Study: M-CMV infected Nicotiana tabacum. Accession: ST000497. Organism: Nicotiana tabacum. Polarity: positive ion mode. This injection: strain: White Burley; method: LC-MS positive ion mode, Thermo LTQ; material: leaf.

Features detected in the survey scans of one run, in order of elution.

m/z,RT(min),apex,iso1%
154.8,0.02,3.1e5,-
137.0,0.02,2.4e5,-
164.9,0.02,1.1e5,-
182.9,0.02,9.6e4,-
122.9,0.55,4.6e6,-
138.7,0.55,3.5e6,2
166.7,0.55,3.0e6,-
150.9,0.55,1.9e6,-
146.1,0.55,1.1e6,-
124.9,0.55,7.1e5,-
164.8,0.55,4.3e5,-
152.0,0.55,4.1e5,-
180.8,0.55,4.0e5,-
156.7,0.55,2.3e5,-
232.9,0.55,2.0e5,-
194.1,0.55,1.0e5,-
246.8,0.55,8.0e4,-
262.8,0.55,7.4e4,-
221.9,0.55,6.7e4,-
234.7,0.55,6.9e5,20
250.0,0.55,9.0e4,-
364.2,0.55,6.5e4,-
166.2,0.56,5.5e5,-
156.9,0.56,1.4e5,-
218.9,0.57,7.7e5,-
120.9,0.57,7.4e5,-
123.9,0.57,6.4e5,-
105.0,0.57,6.4e5,15
148.8,0.57,4.4e5,-
89.1,0.57,2.7e5,7
220.9,0.57,2.6e5,-
250.7,0.57,2.5e5,19
219.9,0.57,2.3e5,-
234.1,0.57,2.0e5,-
133.0,0.57,1.6e5,-
178.9,0.57,1.3e5,-
156.1,0.57,1.0e5,-
136.8,0.57,1.0e6,-
152.9,0.57,7.2e5,-
194.8,0.57,3.3e5,-
